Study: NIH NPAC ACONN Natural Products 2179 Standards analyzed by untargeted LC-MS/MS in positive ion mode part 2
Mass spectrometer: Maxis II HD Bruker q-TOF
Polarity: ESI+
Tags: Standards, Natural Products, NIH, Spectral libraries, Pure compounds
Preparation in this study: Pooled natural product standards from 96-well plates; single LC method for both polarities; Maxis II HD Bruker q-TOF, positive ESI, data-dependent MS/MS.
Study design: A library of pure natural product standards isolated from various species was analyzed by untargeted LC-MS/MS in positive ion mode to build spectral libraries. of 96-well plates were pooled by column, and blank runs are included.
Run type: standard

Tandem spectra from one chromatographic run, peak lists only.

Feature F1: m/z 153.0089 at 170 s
peaks <- data.frame(peak_mz = c(97.0070, 141.0162, 78.9942, 101.0122, 110.0184, 123.0079, 140.9790, 118.0166, 104.9921, 142.9919, 109.0098, 108.9906, 139.0006, 88.9681, 78.9797, 90.9035, 90.9491, 134.9806),
  h = c(100, 53, 44, 40, 40, 38, 29, 26, 23, 17, 14, 12, 11, 10, 10, 9, 8, 8))

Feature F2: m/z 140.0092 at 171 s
peaks <- data.frame(peak_mz = c(97.0071, 99.0016, 78.9958, 109.9806, 108.9953, 124.9649, 125.0003, 79.9960, 125.9697, 93.9584, 110.0971, 110.0060, 79.0201, 104.9621, 131.9918, 80.9906, 71.9883, 106.9531),
  h = c(100, 72, 31, 21, 19, 18, 17, 16, 16, 15, 13, 10, 9, 9, 8, 8, 8, 8))

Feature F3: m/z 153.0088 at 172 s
peaks <- data.frame(peak_mz = c(97.0074, 123.0061, 118.0171, 139.0028, 108.9887, 101.0114, 141.0180, 72.9335, 90.9747, 78.9956, 141.9874, 104.9935, 96.9850, 93.9867, 140.9805, 88.9909, 109.0083, 106.9879),
  h = c(100, 31, 29, 21, 20, 17, 15, 13, 13, 12, 12, 10, 10, 9, 8, 8, 7, 7))

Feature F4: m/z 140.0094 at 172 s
peaks <- data.frame(peak_mz = c(99.0034, 97.0080, 117.0127, 78.9954, 80.9913, 122.9867, 124.9622, 90.9887, 91.0047, 120.0255, 121.9907, 91.9109, 125.9734),
  h = c(100, 95, 42, 20, 17, 14, 14, 12, 12, 10, 10, 9, 9))

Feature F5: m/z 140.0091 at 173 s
peaks <- data.frame(peak_mz = c(99.0015, 97.0063, 80.9916, 78.9951, 125.9705, 124.9968, 118.9954, 94.9780, 124.9620, 100.8561, 109.0016, 119.0119, 123.9549, 88.9921, 110.9835, 118.0161, 126.9731, 106.9630),
  h = c(100, 57, 32, 26, 24, 20, 18, 16, 15, 12, 12, 11, 11, 11, 9, 8, 8, 7))

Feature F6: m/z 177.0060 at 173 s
peaks <- data.frame(peak_mz = c(95.0085, 104.0136, 96.0052, 86.0027, 116.0043, 86.9945, 117.0036, 105.0117, 147.0060, 118.0004, 108.9940, 126.0090, 97.0054, 87.9951, 125.0106, 146.0053, 97.9951, 76.9982),
  h = c(100, 46, 30, 24, 22, 22, 20, 11, 10, 8, 7, 5, 5, 5, 5, 4, 4, 3))

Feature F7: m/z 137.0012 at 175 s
peaks <- data.frame(peak_mz = c(95.0086, 86.9927, 95.9994, 104.0137, 86.0034, 77.9884, 116.0050, 125.0119, 102.9527, 76.9974, 108.0086, 100.0013, 99.0040, 87.9964, 107.9899, 86.9452, 74.9715, 71.0007),
  h = c(100, 86, 74, 53, 27, 26, 18, 10, 8, 6, 6, 5, 4, 4, 3, 3, 3, 3))

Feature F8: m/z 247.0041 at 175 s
peaks <- data.frame(peak_mz = c(159.0066, 186.9281, 187.0017, 171.9039, 168.9913, 143.0107, 168.9171, 143.9829, 140.9960, 90.9017, 153.8944, 79.0211, 160.0072, 127.9887, 126.9222, 124.9985, 101.9975, 125.9709),
  h = c(100, 65, 54, 44, 36, 35, 31, 23, 19, 19, 16, 9, 9, 7, 6, 5, 5, 5))

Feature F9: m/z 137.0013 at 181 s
peaks <- data.frame(peak_mz = c(95.0084, 95.9982, 86.9919, 77.9858, 86.0020, 104.0145, 87.9964, 116.9945, 116.0066, 76.9984, 125.0090, 91.9560, 77.8885, 97.0015, 72.9404, 78.9933, 118.9490, 80.0113),
  h = c(100, 69, 54, 38, 26, 23, 11, 9, 8, 7, 6, 5, 5, 4, 4, 4, 4, 3))

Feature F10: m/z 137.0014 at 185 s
peaks <- data.frame(peak_mz = c(95.0090, 95.9985, 86.9927, 104.0143, 116.0050, 77.9869, 86.0037, 87.9276, 105.0117, 96.9662, 74.0118, 125.0087, 77.9736, 78.9839, 116.9917, 97.0005, 79.0057, 107.0503),
  h = c(100, 49, 49, 44, 28, 21, 21, 9, 7, 6, 5, 5, 5, 5, 4, 4, 4, 4))

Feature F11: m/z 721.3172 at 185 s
peaks <- data.frame(peak_mz = c(643.2197, 644.2224, 105.0306, 83.0484, 581.2139, 661.2230, 185.1076, 261.1109, 425.1581, 169.1024, 105.0688, 494.1672, 197.0967, 119.0830, 625.2089, 583.3978, 165.0552, 215.1064),
  h = c(100, 42, 17, 8, 7, 6, 6, 5, 5, 4, 4, 4, 4, 4, 3, 3, 3, 3))

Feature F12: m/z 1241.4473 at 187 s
peaks <- data.frame(peak_mz = c(105.0329, 499.1974, 359.1494, 481.1864, 341.1382, 295.1335, 377.1600, 313.1446, 500.2001, 323.1270, 267.1371, 277.1211, 463.1776, 163.0753, 482.1883, 603.2226, 360.1505, 279.1378),
  h = c(100, 77, 75, 54, 49, 37, 25, 23, 22, 22, 21, 18, 18, 16, 15, 14, 14, 12))

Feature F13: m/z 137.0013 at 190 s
peaks <- data.frame(peak_mz = c(95.0082, 86.9923, 95.9998, 86.0017, 77.9866, 104.0121, 116.0059, 102.9495, 116.9967, 76.9971, 125.0089, 106.9934, 94.9351, 98.9765, 97.0024, 109.0052, 78.9929, 107.9880),
  h = c(100, 88, 85, 28, 24, 22, 17, 15, 12, 12, 10, 10, 7, 7, 6, 6, 5, 5))

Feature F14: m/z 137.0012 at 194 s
peaks <- data.frame(peak_mz = c(95.9984, 95.0091, 86.9921, 116.0059, 86.0047, 77.9883, 104.0148, 125.0088, 87.9282, 99.0045, 87.9987, 87.9852, 88.9871, 97.0006, 85.9884, 116.9931, 117.0127, 105.0032),
  h = c(100, 94, 86, 44, 41, 35, 22, 18, 10, 9, 7, 7, 6, 6, 5, 5, 5, 5))

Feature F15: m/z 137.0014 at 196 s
peaks <- data.frame(peak_mz = c(95.0085, 95.9981, 86.9915, 86.0031, 104.0140, 77.9849, 116.0056, 87.9942, 99.0031, 125.0101, 69.9847, 86.9564, 95.0790, 81.9076, 102.8584, 77.9701, 79.0203, 87.9167),
  h = c(100, 90, 83, 61, 58, 31, 25, 13, 9, 8, 6, 6, 5, 5, 5, 5, 5, 4))

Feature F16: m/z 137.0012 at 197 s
peaks <- data.frame(peak_mz = c(95.0082, 86.9918, 95.9979, 104.0138, 86.0032, 77.9860, 97.0030, 116.0044, 78.0101, 87.9300, 125.0090, 108.0123, 116.9984, 69.9814, 85.9823, 118.9460, 110.9935, 86.0829),
  h = c(100, 90, 62, 53, 37, 25, 13, 12, 6, 5, 5, 4, 4, 3, 3, 3, 3, 3))

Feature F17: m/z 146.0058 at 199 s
peaks <- data.frame(peak_mz = c(134.9177, 95.9977, 70.9581, 90.9433, 95.0065, 72.9329, 106.9998, 77.9883, 88.9691, 99.9374, 96.9995, 116.0027, 103.9978, 89.9358, 102.9472, 121.9410, 138.9532, 137.9343),
  h = c(100, 82, 43, 42, 35, 33, 25, 23, 20, 18, 17, 16, 15, 13, 13, 11, 10, 9))

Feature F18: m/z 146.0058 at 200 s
peaks <- data.frame(peak_mz = c(95.0076, 86.9924, 95.9988, 107.9903, 134.9202, 118.9240, 136.9132, 90.9451, 103.9936, 124.9885, 73.9376, 86.0030, 128.9607, 138.9356, 108.9552, 104.0110, 106.9786, 134.9812),
  h = c(100, 65, 39, 30, 23, 20, 18, 18, 18, 16, 15, 13, 12, 11, 10, 10, 10, 10))

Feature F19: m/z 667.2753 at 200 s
peaks <- data.frame(peak_mz = c(79.0196, 95.0472, 155.0693, 483.2006, 135.0806, 423.1817, 465.1911, 199.0760, 377.1767, 356.1652, 367.1911, 235.1025, 156.0756, 455.1974, 283.1321, 191.0656, 287.1697, 240.1543),
  h = c(100, 77, 75, 53, 36, 36, 36, 29, 21, 21, 20, 20, 20, 19, 19, 18, 16, 16))

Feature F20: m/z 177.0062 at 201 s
peaks <- data.frame(peak_mz = c(95.0081, 104.0138, 86.0029, 96.0061, 116.0048, 105.0116, 86.9935, 97.0032, 117.0033, 125.0114, 117.9995, 76.9976, 146.0049, 108.9946, 126.0080, 87.9913, 147.0042, 77.9876),
  h = c(100, 51, 38, 33, 28, 19, 13, 12, 11, 11, 9, 9, 9, 8, 7, 7, 6, 3))

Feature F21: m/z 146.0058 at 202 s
peaks <- data.frame(peak_mz = c(95.0075, 104.0144, 86.0041, 134.9215, 135.9189, 116.0027, 125.9581, 136.9180, 72.9304, 76.9922, 84.9727, 87.9895, 96.9922, 87.9053, 78.0099, 116.9753, 130.9621, 116.0583),
  h = c(100, 34, 29, 28, 19, 19, 18, 18, 17, 16, 15, 15, 14, 14, 13, 12, 12, 12))

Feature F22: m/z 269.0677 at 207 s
peaks <- data.frame(peak_mz = c(214.0632, 175.0279, 193.0366, 171.0447, 157.0176, 253.0392, 235.0338, 185.0580, 169.0960, 139.0081, 215.0667, 161.0123, 217.0198, 79.0208, 181.0680, 167.0820, 129.0736, 146.9471),
  h = c(100, 71, 69, 68, 50, 41, 41, 33, 20, 19, 17, 16, 15, 14, 13, 11, 11, 11))

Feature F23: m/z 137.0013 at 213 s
peaks <- data.frame(peak_mz = c(95.0082, 95.9982, 86.9921, 104.0143, 77.9864, 86.0043, 116.0048, 96.9993, 108.0102, 102.9522, 105.0201, 87.9950, 87.9230, 85.9891, 105.0020, 99.0045, 88.9881, 107.9905),
  h = c(100, 97, 80, 66, 30, 21, 21, 10, 6, 6, 6, 5, 5, 5, 4, 4, 4, 4))

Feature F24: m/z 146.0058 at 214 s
peaks <- data.frame(peak_mz = c(104.0134, 86.9913, 95.0093, 116.9687, 125.0105, 86.0811, 95.9981, 113.9543, 100.9430, 86.0039, 70.9564, 118.9733, 108.9260, 78.0102, 70.9034, 134.9202, 115.9857, 74.9744),
  h = c(100, 68, 62, 26, 22, 21, 21, 18, 17, 16, 16, 16, 16, 15, 15, 14, 13, 12))

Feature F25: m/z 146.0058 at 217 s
peaks <- data.frame(peak_mz = c(95.0089, 86.9902, 116.0029, 95.9973, 116.9809, 104.0117, 90.9485, 99.0066, 86.0019, 136.9178, 72.9380, 70.9545, 108.9208, 85.9891, 94.9840, 97.0113, 100.9429, 111.9701),
  h = c(100, 49, 42, 42, 37, 34, 32, 30, 29, 29, 26, 19, 18, 18, 18, 17, 16, 15))

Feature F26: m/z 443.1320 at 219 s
peaks <- data.frame(peak_mz = c(83.0478, 361.0930, 315.0529, 362.0973, 346.0667, 84.0492, 73.0603, 170.9607, 199.0299, 261.1226, 361.0512, 281.1446, 318.0409, 231.0585, 214.9673, 318.6541, 159.0101, 298.0237),
  h = c(100, 24, 12, 10, 9, 5, 4, 4, 4, 4, 3, 3, 3, 3, 3, 3, 3, 3))

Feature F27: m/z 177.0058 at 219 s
peaks <- data.frame(peak_mz = c(95.0085, 104.0144, 96.0059, 86.0030, 116.0054, 125.0096, 86.9993, 97.0024, 105.0133, 117.0046, 117.9991, 126.0061, 87.9957, 91.0527, 108.9926, 147.0092, 138.0016, 78.9928),
  h = c(100, 75, 34, 24, 22, 21, 19, 19, 15, 14, 13, 13, 12, 9, 6, 6, 5, 5))

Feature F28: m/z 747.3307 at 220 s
peaks <- data.frame(peak_mz = c(747.3385, 237.0309, 318.0941, 219.0170, 279.0400, 381.0666, 131.0488, 145.0848, 262.0734, 113.0578, 199.0273, 255.0388, 190.0529, 251.1843, 159.1154, 295.2036, 97.0638, 191.0401),
  h = c(100, 19, 14, 13, 11, 8, 8, 8, 7, 7, 7, 7, 6, 6, 6, 6, 6, 6))

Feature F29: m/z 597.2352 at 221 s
peaks <- data.frame(peak_mz = c(97.0649, 337.2718, 145.0499, 479.1823, 85.0270, 113.0574, 539.1852, 461.1717, 528.4777, 127.0405, 419.1811, 163.0593, 139.0134, 179.0705, 129.0553, 133.0626, 115.0706, 143.0722),
  h = c(100, 72, 60, 53, 37, 26, 25, 24, 23, 22, 21, 18, 18, 18, 16, 14, 14, 14))

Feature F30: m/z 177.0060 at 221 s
peaks <- data.frame(peak_mz = c(95.0085, 104.0138, 86.0032, 116.0057, 96.0053, 147.0044, 86.9937, 117.0036, 105.0138, 118.0011, 91.0544, 125.0108, 126.0084, 87.9976, 108.9958, 77.9866, 146.0046, 76.9967),
  h = c(100, 45, 31, 24, 17, 16, 14, 9, 8, 8, 7, 6, 6, 4, 4, 4, 3, 3))

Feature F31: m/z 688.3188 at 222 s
peaks <- data.frame(peak_mz = c(237.0703, 688.3223, 131.0500, 649.2363, 523.1696, 145.0974, 97.0650, 321.0533, 297.2249, 658.8206, 237.0338, 255.0349, 311.0939, 190.0540, 145.0142, 491.1445, 201.0059, 658.2896),
  h = c(100, 85, 61, 60, 38, 26, 22, 20, 20, 20, 19, 18, 17, 17, 16, 15, 14, 14))

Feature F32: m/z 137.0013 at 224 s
peaks <- data.frame(peak_mz = c(95.0089, 95.9977, 86.9905, 86.0025, 104.0138, 77.9874, 87.9973, 76.9966, 116.0071, 97.0039, 87.9262, 77.9696, 117.0014, 100.9892, 125.0085, 85.9558, 108.0094, 86.9429),
  h = c(100, 90, 43, 42, 41, 31, 22, 19, 17, 17, 9, 8, 8, 7, 5, 4, 4, 4))

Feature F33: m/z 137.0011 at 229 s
peaks <- data.frame(peak_mz = c(95.0086, 86.9930, 95.9945, 86.0028, 77.9841, 116.0054, 71.0108, 101.0126, 88.0010, 91.0957, 100.9787, 72.9667, 100.9327, 97.9916, 87.0704, 76.9970, 107.9909, 72.9287),
  h = c(100, 71, 59, 44, 30, 18, 13, 11, 9, 7, 7, 7, 7, 6, 5, 5, 5, 5))

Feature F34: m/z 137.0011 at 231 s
peaks <- data.frame(peak_mz = c(95.0091, 95.9959, 86.9921, 104.0140, 86.0025, 77.9856, 116.0051, 87.9981, 76.9983, 99.0056, 78.9874, 97.0044, 79.0201, 72.9358, 77.9106, 100.9373, 90.9055, 134.9448),
  h = c(100, 57, 52, 30, 25, 24, 23, 10, 8, 8, 5, 5, 4, 4, 4, 4, 4, 2))

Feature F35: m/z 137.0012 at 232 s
peaks <- data.frame(peak_mz = c(95.0077, 95.9969, 86.9926, 104.0131, 77.9862, 86.0055, 105.0186, 99.0044, 126.9690, 83.0506, 96.9977, 120.9586, 116.0023, 76.9997, 96.1111, 97.0593),
  h = c(100, 98, 94, 52, 17, 12, 9, 8, 8, 7, 6, 6, 6, 5, 4, 3))

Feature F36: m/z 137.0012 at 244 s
peaks <- data.frame(peak_mz = c(95.0090, 95.9969, 86.9924, 104.0132, 78.0161, 115.9973, 79.0202, 105.0041, 85.9426, 125.0084, 117.9972, 118.9923, 99.0051, 115.9590, 92.0500),
  h = c(100, 90, 77, 69, 24, 23, 15, 12, 10, 10, 9, 9, 9, 9, 6))

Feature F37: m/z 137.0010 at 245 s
peaks <- data.frame(peak_mz = c(95.0090, 104.0123, 108.0151, 96.9951, 95.9989, 76.9945, 86.0071, 101.0103, 86.9932, 72.9856, 97.9958, 96.0514, 98.9863, 108.1238, 107.0010, 77.9875, 120.0005, 125.0092),
  h = c(100, 98, 45, 36, 35, 25, 23, 19, 17, 17, 17, 15, 14, 13, 13, 12, 12, 10))

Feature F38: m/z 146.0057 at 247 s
peaks <- data.frame(peak_mz = c(95.9977, 134.9213, 104.0109, 91.9474, 95.0093, 77.9863, 72.9370, 86.0059, 80.0100, 115.9837, 95.1175, 86.9908, 126.9695, 87.9271, 116.8882, 116.9050, 88.9632, 118.9220),
  h = c(100, 77, 76, 67, 62, 51, 48, 48, 47, 43, 42, 41, 37, 36, 35, 30, 27, 27))

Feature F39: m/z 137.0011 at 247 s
peaks <- data.frame(peak_mz = c(95.0097, 86.9915, 95.9973, 77.9870, 116.0053, 85.9926, 87.9295, 104.0137, 77.0008, 77.9687, 125.0118, 134.9203, 120.9639, 105.0025, 116.1553, 96.0300),
  h = c(100, 62, 61, 28, 23, 22, 18, 17, 13, 10, 9, 8, 8, 7, 5, 4))

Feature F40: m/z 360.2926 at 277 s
peaks <- data.frame(peak_mz = c(79.0194, 282.2797, 265.2519, 247.2445, 300.8808, 121.1000, 149.1336, 163.0760, 290.8934, 86.0599, 128.1062, 109.1035, 80.0255, 281.8783, 162.9538, 97.1053, 187.9533, 95.0852),
  h = c(100, 54, 28, 26, 14, 13, 12, 12, 10, 9, 9, 9, 8, 8, 7, 7, 7, 7))

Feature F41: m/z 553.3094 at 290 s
peaks <- data.frame(peak_mz = c(251.0457, 363.1714, 307.1103, 419.2365, 475.2960, 364.1746, 252.0540, 420.2406, 225.0414, 476.3038, 79.0183, 175.0117, 283.0306, 147.1166, 308.1125, 355.0702, 299.0596, 325.1278),
  h = c(100, 88, 70, 69, 46, 15, 15, 13, 13, 10, 8, 5, 4, 4, 4, 4, 4, 4))

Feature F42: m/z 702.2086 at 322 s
peaks <- data.frame(peak_mz = c(299.0610, 355.0689, 225.0419, 371.1002, 285.0084, 359.0285, 223.0623, 429.0894, 91.0571, 73.0457, 167.0550, 356.0727, 300.0627, 445.1189, 297.0839, 281.0509, 372.1031, 226.0428),
  h = c(100, 85, 67, 61, 58, 41, 40, 38, 31, 24, 21, 21, 21, 21, 15, 13, 13, 12))

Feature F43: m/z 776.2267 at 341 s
peaks <- data.frame(peak_mz = c(299.0618, 355.0700, 225.0423, 371.1015, 285.0098, 223.0624, 359.0290, 429.0876, 167.0544, 445.1205, 91.0559, 73.0462, 356.0704, 372.1041, 300.0613, 149.0458, 286.0102, 297.0821),
  h = c(100, 83, 62, 57, 50, 44, 41, 31, 28, 27, 26, 22, 21, 21, 18, 13, 12, 12))

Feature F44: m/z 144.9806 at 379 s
peaks <- data.frame(peak_mz = c(121.9642, 98.9487, 131.9601, 116.9700, 103.9533, 123.8370),
  h = c(100, 16, 11, 7, 6, 5))

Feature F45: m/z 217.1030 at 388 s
peaks <- data.frame(peak_mz = c(217.1037, 80.9469, 145.1030, 143.9468, 120.9194, 90.9743, 118.9697, 175.9081, 94.9006, 172.9629),
  h = c(100, 16, 16, 10, 8, 7, 6, 5, 5, 5))

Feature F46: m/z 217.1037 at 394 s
peaks <- data.frame(peak_mz = c(217.1034, 80.9469, 129.0534, 122.9086, 132.9875, 90.9766, 94.8971, 140.9192),
  h = c(100, 17, 10, 7, 6, 6, 5, 5))

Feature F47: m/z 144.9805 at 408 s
peaks <- data.frame(peak_mz = c(121.9657, 131.9611, 98.9484, 103.9535, 144.9780, 123.9664, 122.9663, 108.9453, 123.9286),
  h = c(100, 42, 14, 5, 5, 4, 4, 3, 2))

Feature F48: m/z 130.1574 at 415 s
peaks <- data.frame(peak_mz = c(130.1584, 88.1110, 117.9583),
  h = c(100, 21, 8))

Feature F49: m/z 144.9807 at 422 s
peaks <- data.frame(peak_mz = c(121.9671, 131.9610, 98.9506, 122.1027, 103.9559),
  h = c(100, 25, 12, 9, 5))

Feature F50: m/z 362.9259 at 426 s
peaks <- data.frame(peak_mz = c(158.9639, 90.9746, 226.9534, 295.9984, 334.9869, 275.1841, 340.0298, 124.9677, 194.9836, 188.9696, 249.1147, 136.0849, 159.9653, 280.8746, 152.9521, 222.8652, 195.0314, 152.9155),
  h = c(100, 54, 51, 14, 13, 12, 12, 12, 11, 9, 9, 9, 9, 9, 8, 8, 8, 7))

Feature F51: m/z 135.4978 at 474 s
peaks <- data.frame(peak_mz = c(90.9481, 95.0067, 72.9356, 86.9916, 108.9549, 86.0024, 95.9957, 116.9140, 100.9454, 98.9815, 105.0107, 105.9207, 71.9277, 126.9688, 87.1076, 87.9913, 107.0812, 122.9436),
  h = c(100, 82, 75, 65, 59, 56, 36, 25, 15, 15, 15, 14, 14, 14, 13, 11, 9, 9))

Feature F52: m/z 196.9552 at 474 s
peaks <- data.frame(peak_mz = c(152.9652, 134.9552, 79.0205, 138.9479, 90.9514, 108.9549, 150.9599, 140.9249, 122.9620, 85.9980, 102.9458, 178.9448, 137.9654, 164.9284, 185.0012, 160.9503, 178.9173, 150.9137),
  h = c(100, 91, 35, 25, 20, 20, 20, 20, 17, 15, 14, 13, 12, 12, 12, 11, 11, 11))

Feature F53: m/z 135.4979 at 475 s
peaks <- data.frame(peak_mz = c(86.9926, 90.9473, 72.9359, 95.0080, 77.9869, 108.9609, 86.0010, 116.0034, 95.9989, 100.9420, 71.9263, 105.0175, 80.0232, 100.9827, 74.0124, 92.9682, 104.0167, 107.9939),
  h = c(100, 87, 49, 47, 46, 36, 30, 30, 26, 18, 15, 13, 11, 11, 11, 11, 10, 9))

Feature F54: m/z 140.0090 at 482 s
peaks <- data.frame(peak_mz = c(99.0027, 97.0083, 124.9634, 78.9989, 80.9910, 110.0117, 101.9945, 125.9723, 88.9904, 104.9590, 96.9594, 108.9899, 125.0004, 111.1348, 97.9914, 119.0154, 104.9450, 107.0554),
  h = c(100, 85, 62, 38, 29, 22, 17, 15, 14, 13, 12, 12, 11, 10, 10, 10, 9, 9))

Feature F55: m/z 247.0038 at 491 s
peaks <- data.frame(peak_mz = c(159.0064, 187.0017, 143.9824, 186.9272, 171.9029, 143.0112, 153.8934, 168.9898, 124.9995, 168.9173, 90.9017, 140.9942, 189.9142, 171.9820, 97.0049, 79.0170, 108.9138, 98.9987),
  h = c(100, 69, 41, 38, 37, 36, 32, 29, 28, 22, 21, 13, 9, 6, 5, 5, 5, 4))

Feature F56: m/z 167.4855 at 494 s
peaks <- data.frame(peak_mz = c(134.9557, 152.9669, 101.9994, 100.0000, 90.9477, 123.9900, 108.0164, 150.9510, 109.0036, 134.9195, 79.0196, 120.9773, 138.9968, 97.0055, 108.9527, 151.9996, 116.9087, 111.0024),
  h = c(100, 52, 42, 38, 34, 29, 26, 25, 23, 22, 20, 19, 15, 15, 15, 14, 13, 12))

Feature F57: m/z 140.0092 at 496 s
peaks <- data.frame(peak_mz = c(99.0031, 97.0073, 78.9948, 88.9949, 80.9921, 124.9636, 124.9967, 125.9710, 109.0147, 96.9893, 106.9670, 101.0034, 129.9682, 110.0062, 106.9520, 119.0117, 129.0147, 122.9611),
  h = c(100, 80, 58, 34, 31, 27, 26, 20, 20, 18, 16, 12, 12, 12, 12, 12, 11, 11))

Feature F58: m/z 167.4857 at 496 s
peaks <- data.frame(peak_mz = c(134.9563, 101.9982, 152.9656, 90.9462, 108.0162, 123.9911, 99.9992, 134.9192, 109.0073, 150.9506, 78.0142, 97.0067, 108.9583, 72.9352, 111.0010, 116.9085, 79.0206, 138.9919),
  h = c(100, 78, 42, 42, 34, 29, 28, 26, 24, 23, 21, 20, 18, 15, 15, 13, 13, 12))

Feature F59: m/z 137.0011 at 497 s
peaks <- data.frame(peak_mz = c(95.9982, 86.9920, 95.0098, 104.0133, 86.0025, 77.9856, 87.9278, 125.0111, 115.9957, 100.9796, 108.0083, 87.0767, 116.9930, 70.9571, 78.9788, 94.9740, 118.9936, 120.9601),
  h = c(100, 87, 75, 75, 25, 15, 12, 10, 8, 7, 6, 6, 5, 5, 5, 5, 4, 4))

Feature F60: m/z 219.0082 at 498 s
peaks <- data.frame(peak_mz = c(159.0080, 143.9832, 140.9971, 158.9505, 99.0047, 143.9319, 120.9816, 97.0062, 125.9716, 145.9801, 120.9998, 139.0012, 122.9860, 79.0177, 141.9841, 142.9696, 123.9759, 140.0131),
  h = c(100, 37, 15, 11, 9, 8, 6, 6, 6, 5, 4, 4, 4, 3, 3, 3, 3, 3))
